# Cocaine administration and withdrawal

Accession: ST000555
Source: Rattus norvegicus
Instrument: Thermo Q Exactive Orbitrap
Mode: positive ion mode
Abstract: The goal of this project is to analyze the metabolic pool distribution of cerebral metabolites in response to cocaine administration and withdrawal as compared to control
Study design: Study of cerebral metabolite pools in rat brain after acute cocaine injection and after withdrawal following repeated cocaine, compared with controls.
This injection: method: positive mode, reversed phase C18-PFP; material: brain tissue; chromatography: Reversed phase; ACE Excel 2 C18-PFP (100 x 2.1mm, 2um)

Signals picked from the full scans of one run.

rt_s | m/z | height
295 | 275.1 | 2.7e4
295 | 270.1 | 5.9e4
295 | 906.7 | 3.2e4
296 | 827.6 | 3.1e4
296 | 113.2 | 3.2e4
297 | 505.6 | 6.6e4
297 | 294.2 | 3.7e4
297 | 231.1 | 3.7e4
297 | 298.7 | 3.3e4
297 | 500.2 | 3.2e4
297 | 350.3 | 2.8e4
298 | 179.3 | 8.8e4
298 | 473.4 | 1.2e5
298 | 451.1 | 4.7e4
298 | 467.5 | 9.0e4
298 | 164.3 | 5.5e4
298 | 498.1 | 5.3e4
298 | 343.2 | 2.8e4
299 | 250.1 | 3.4e4
299 | 205.2 | 3.1e4
299 | 309.1 | 2.7e4
299 | 195.9 | 9.6e4
300 | 200.2 | 7.3e4
300 | 264.0 | 5.6e4
300 | 232.1 | 5.4e4
300 | 215.1 | 4.3e4
300 | 326.4 | 8.6e4
300 | 269.0 | 5.1e4
300 | 237.1 | 3.1e4
300 | 212.2 | 2.7e4
301 | 384.3 | 2.8e4
301 | 198.1 | 1.1e5
301 | 300.2 | 8.1e4
301 | 258.1 | 3.0e4
302 | 195.0 | 8.8e4
302 | 294.1 | 4.3e4
302 | 299.2 | 4.1e4
302 | 222.2 | 3.6e4
302 | 484.1 | 3.4e4
302 | 200.0 | 3.1e4
302 | 234.0 | 1.2e5
302 | 248.1 | 5.2e4
302 | 447.3 | 3.1e4
302 | 254.2 | 2.8e4
302 | 330.1 | 1.1e5
302 | 239.2 | 6.2e4
302 | 335.2 | 5.9e4
302 | 233.3 | 5.5e4
302 | 271.2 | 5.1e4
302 | 533.3 | 4.6e4
302 | 528.3 | 3.4e4
302 | 420.2 | 2.9e4
303 | 563.5 | 3.9e4
303 | 558.3 | 3.4e4
303 | 389.2 | 5.8e4
303 | 391.2 | 5.5e4
303 | 216.2 | 5.3e4
303 | 310.6 | 4.1e4
303 | 357.3 | 3.9e4
303 | 393.3 | 3.3e4
303 | 373.3 | 3.2e4
304 | 334.1 | 1.2e5
304 | 339.3 | 5.6e4
304 | 519.4 | 3.9e4
304 | 353.3 | 3.1e4
304 | 388.1 | 2.9e4
304 | 284.1 | 8.2e4
304 | 368.5 | 2.8e4
305 | 525.3 | 5.6e4
305 | 267.2 | 5.4e4
305 | 400.4 | 4.2e4
305 | 401.5 | 3.4e4
305 | 282.9 | 3.3e4
305 | 503.0 | 3.2e4
305 | 519.8 | 1.0e5
305 | 262.1 | 7.2e4
305 | 453.9 | 4.0e4
305 | 503.3 | 2.9e4
305 | 455.2 | 2.7e4
305 | 570.2 | 7.6e4
305 | 347.2 | 6.7e4
305 | 545.5 | 6.4e4
305 | 539.4 | 6.3e4
305 | 383.9 | 4.5e4
305 | 426.4 | 3.8e4
305 | 523.2 | 3.7e4
305 | 526.3 | 3.2e4
305 | 193.1 | 3.0e4
305 | 417.2 | 2.8e4
305 | 282.1 | 2.7e4
306 | 95.4 | 1.0e5
306 | 277.3 | 9.5e4
306 | 244.1 | 7.3e4
306 | 341.2 | 6.4e4
306 | 388.3 | 3.6e4
306 | 296.2 | 3.4e4
306 | 228.4 | 5.8e4
306 | 230.2 | 3.5e4
306 | 292.2 | 3.1e4
307 | 245.3 | 7.2e4
307 | 251.1 | 5.1e4
307 | 275.0 | 3.2e4
307 | 243.1 | 5.9e4
307 | 621.6 | 4.0e4
307 | 259.2 | 3.2e4
308 | 354.3 | 9.1e4
308 | 260.0 | 9.1e4
308 | 359.3 | 6.4e4
308 | 265.2 | 5.4e4
308 | 276.1 | 4.0e4
308 | 261.1 | 3.5e4
308 | 428.3 | 3.3e4
308 | 344.1 | 3.3e4
308 | 383.1 | 6.6e4
308 | 345.2 | 3.4e4
308 | 595.3 | 2.8e4
308 | 647.1 | 5.5e4
308 | 669.2 | 4.1e4
308 | 456.0 | 3.4e4
308 | 646.1 | 2.8e4
309 | 236.2 | 4.1e4
309 | 213.1 | 3.7e4
309 | 377.3 | 3.3e4
309 | 471.5 | 3.2e4
309 | 574.3 | 3.0e4
309 | 322.4 | 2.8e4
309 | 424.2 | 2.7e4
309 | 297.2 | 4.6e4
309 | 320.2 | 4.4e4
309 | 466.3 | 3.7e4
309 | 626.3 | 3.4e4
309 | 305.3 | 3.3e4
309 | 467.3 | 3.1e4
310 | 235.2 | 8.2e4
310 | 331.4 | 5.9e4
310 | 192.3 | 3.4e4
310 | 241.2 | 3.0e4
310 | 573.9 | 2.7e4
310 | 642.3 | 8.9e4
310 | 343.1 | 4.6e4
310 | 679.6 | 3.9e4
310 | 286.2 | 2.8e4
310 | 610.3 | 2.6e4
311 | 341.9 | 1.1e5
311 | 426.2 | 9.5e4
311 | 613.2 | 4.6e4
311 | 427.2 | 4.5e4
311 | 674.3 | 3.3e4
311 | 617.6 | 2.9e4
311 | 456.5 | 2.9e4
311 | 641.9 | 5.0e4
311 | 534.3 | 3.0e4
311 | 281.2 | 5.8e4
311 | 298.1 | 4.7e4
311 | 219.2 | 3.4e4
311 | 249.2 | 3.1e4
311 | 303.2 | 2.8e4
312 | 191.2 | 6.3e4
312 | 365.2 | 3.6e4
312 | 590.1 | 3.1e4
312 | 221.2 | 2.8e4
312 | 314.1 | 1.0e5
312 | 282.4 | 3.9e4
312 | 227.2 | 3.7e4
312 | 319.3 | 3.7e4
312 | 194.2 | 3.2e4
313 | 284.1 | 1.2e5
313 | 105.1 | 7.9e4
313 | 329.3 | 5.1e4
313 | 95.6 | 7.3e4
313 | 737.6 | 3.2e4
313 | 732.3 | 3.1e4
313 | 615.8 | 2.9e4
313 | 480.1 | 2.7e4
313 | 881.8 | 2.7e4
314 | 313.0 | 1.0e5
314 | 461.4 | 9.9e4
314 | 463.3 | 7.0e4
314 | 420.0 | 6.4e4
314 | 392.2 | 4.6e4
314 | 446.5 | 3.6e4
314 | 665.4 | 3.3e4
314 | 372.2 | 2.7e4
314 | 571.2 | 2.6e4
314 | 301.2 | 1.2e5
314 | 450.0 | 9.2e4
314 | 289.2 | 8.9e4
314 | 445.3 | 5.9e4
314 | 429.3 | 4.4e4
314 | 478.2 | 4.3e4
314 | 388.9 | 3.9e4
314 | 406.2 | 3.9e4
314 | 460.6 | 3.2e4
314 | 425.3 | 2.7e4
314 | 313.1 | 1.0e5
314 | 422.1 | 3.9e4
314 | 465.3 | 3.3e4
314 | 477.6 | 2.8e4
314 | 495.1 | 2.6e4
314 | 476.5 | 2.6e4
315 | 334.1 | 1.1e5
315 | 272.1 | 1.0e5
315 | 339.3 | 7.6e4
315 | 613.0 | 3.1e4
316 | 399.3 | 3.3e4
316 | 619.6 | 4.0e4
317 | 200.9 | 1.1e5
317 | 358.3 | 3.0e4
317 | 340.2 | 5.8e4
317 | 522.6 | 4.4e4
317 | 345.3 | 4.3e4
317 | 691.7 | 3.1e4
317 | 786.2 | 2.6e4
318 | 308.2 | 2.8e4
318 | 395.2 | 2.7e4
318 | 101.2 | 1.2e5
318 | 666.1 | 7.7e4
318 | 273.2 | 4.8e4
318 | 283.0 | 3.8e4
318 | 401.4 | 3.7e4
318 | 371.2 | 3.6e4
318 | 269.3 | 3.5e4
318 | 448.2 | 3.2e4
318 | 157.2 | 3.1e4
319 | 295.2 | 4.5e4
319 | 898.4 | 3.2e4
319 | 718.2 | 3.8e4
319 | 207.2 | 3.7e4
319 | 265.1 | 3.4e4
319 | 252.2 | 3.3e4
319 | 550.7 | 8.3e4
319 | 288.2 | 5.7e4
319 | 287.1 | 3.1e4
319 | 562.1 | 2.8e4
320 | 304.1 | 9.5e4
320 | 104.3 | 6.4e4
320 | 309.2 | 4.0e4
320 | 305.2 | 3.7e4
320 | 609.4 | 3.3e4
320 | 357.1 | 2.7e4
320 | 665.6 | 4.9e4
320 | 312.2 | 4.2e4
320 | 445.3 | 4.2e4
320 | 400.2 | 4.1e4
320 | 357.3 | 3.3e4
320 | 577.5 | 3.0e4
320 | 489.3 | 2.9e4
320 | 388.1 | 2.8e4
321 | 493.2 | 8.6e4
321 | 444.2 | 4.3e4
321 | 405.4 | 4.0e4
321 | 488.3 | 3.2e4
321 | 542.4 | 6.5e4
321 | 244.1 | 6.4e4
321 | 246.1 | 4.8e4
321 | 550.3 | 4.7e4
321 | 491.4 | 4.3e4
321 | 537.3 | 4.1e4
321 | 532.4 | 4.1e4
321 | 464.4 | 3.8e4
321 | 439.5 | 3.4e4
321 | 254.1 | 8.8e4
321 | 533.4 | 8.7e4
321 | 535.3 | 8.0e4
321 | 245.3 | 7.3e4
321 | 497.3 | 7.0e4
321 | 564.1 | 6.8e4
321 | 501.3 | 4.7e4
321 | 471.2 | 4.2e4
321 | 460.4 | 3.9e4
321 | 548.1 | 3.6e4
322 | 236.3 | 8.9e4
322 | 237.2 | 7.9e4
322 | 228.4 | 5.5e4
322 | 229.2 | 3.7e4
322 | 470.2 | 3.2e4
322 | 253.2 | 3.2e4
322 | 494.1 | 9.4e4
322 | 534.1 | 7.7e4
322 | 255.1 | 6.9e4
322 | 536.3 | 5.0e4
322 | 614.4 | 2.7e4
323 | 302.2 | 4.0e4
323 | 881.7 | 2.8e4
323 | 319.2 | 2.8e4
323 | 307.3 | 2.7e4
323 | 613.6 | 2.7e4
324 | 368.2 | 5.1e4
324 | 317.5 | 3.9e4
324 | 204.2 | 3.7e4
324 | 373.4 | 3.4e4
324 | 494.4 | 1.2e5
324 | 516.3 | 4.1e4
324 | 478.5 | 3.9e4
324 | 316.1 | 3.8e4
324 | 664.4 | 3.4e4
324 | 684.5 | 3.1e4
324 | 474.3 | 2.8e4
324 | 318.2 | 6.2e4
324 | 385.3 | 2.9e4
325 | 679.6 | 5.5e4
325 | 640.4 | 4.4e4
325 | 274.5 | 3.8e4
325 | 714.5 | 3.3e4
325 | 634.4 | 7.1e4
325 | 544.4 | 6.7e4
325 | 678.4 | 5.5e4
325 | 498.3 | 3.9e4
325 | 722.4 | 3.7e4
325 | 663.4 | 3.6e4
325 | 661.3 | 3.5e4
325 | 639.5 | 3.4e4
325 | 718.3 | 3.3e4
325 | 674.4 | 2.8e4
326 | 590.4 | 6.2e4
326 | 546.4 | 6.1e4
326 | 415.5 | 4.9e4
326 | 419.4 | 4.6e4
326 | 547.4 | 4.3e4
326 | 591.4 | 4.2e4
326 | 268.8 | 3.7e4
326 | 586.3 | 3.3e4
326 | 683.6 | 3.2e4
326 | 410.3 | 2.9e4
326 | 331.4 | 2.9e4
326 | 502.4 | 1.0e5
326 | 463.4 | 5.6e4
326 | 458.4 | 5.5e4
326 | 414.3 | 4.1e4
326 | 415.4 | 3.9e4
326 | 454.3 | 3.6e4
326 | 366.2 | 3.3e4
326 | 272.1 | 2.9e4
327 | 399.3 | 1.1e5
327 | 288.7 | 8.0e4
327 | 500.4 | 6.1e4
327 | 551.4 | 4.7e4
327 | 459.4 | 3.9e4
327 | 543.4 | 3.8e4
327 | 552.5 | 3.3e4
327 | 622.2 | 3.2e4
327 | 821.9 | 2.9e4
327 | 268.2 | 2.8e4
327 | 556.3 | 2.8e4
327 | 280.2 | 1.2e5
327 | 272.4 | 1.1e5
327 | 606.2 | 8.4e4
327 | 594.2 | 7.7e4
327 | 607.4 | 7.2e4
327 | 569.3 | 7.0e4
327 | 283.1 | 6.3e4
327 | 290.0 | 5.8e4
327 | 265.2 | 5.0e4
327 | 593.5 | 4.9e4
327 | 573.4 | 3.9e4
327 | 621.2 | 3.9e4
327 | 620.3 | 3.7e4
327 | 511.6 | 3.6e4
327 | 589.3 | 3.4e4
327 | 377.3 | 3.2e4
327 | 579.5 | 2.7e4
327 | 291.1 | 2.7e4
327 | 264.4 | 1.1e5
327 | 605.5 | 9.6e4
327 | 566.2 | 5.6e4
327 | 595.3 | 5.6e4
328 | 282.2 | 7.3e4
328 | 469.4 | 3.5e4
328 | 563.4 | 3.2e4
328 | 353.3 | 2.8e4
329 | 375.4 | 8.9e4
329 | 311.4 | 2.8e4
329 | 287.9 | 3.8e4
329 | 306.2 | 2.8e4
330 | 203.1 | 3.7e4
330 | 613.5 | 2.9e4
330 | 254.6 | 2.7e4
330 | 191.2 | 7.6e4
330 | 333.2 | 4.9e4
330 | 449.6 | 4.0e4
330 | 614.5 | 3.5e4
330 | 482.4 | 2.8e4
330 | 487.3 | 2.7e4
330 | 220.1 | 2.6e4
330 | 180.2 | 9.2e4
330 | 351.3 | 9.1e4
330 | 315.2 | 4.8e4
330 | 425.5 | 4.0e4
330 | 518.4 | 3.8e4
330 | 329.2 | 3.7e4
330 | 202.1 | 3.4e4
330 | 234.1 | 3.4e4
330 | 457.5 | 3.3e4
330 | 157.2 | 2.6e4
331 | 496.5 | 1.1e5
331 | 642.3 | 9.3e4
331 | 420.2 | 4.1e4
331 | 638.9 | 2.9e4
331 | 630.4 | 2.7e4
331 | 559.6 | 2.6e4
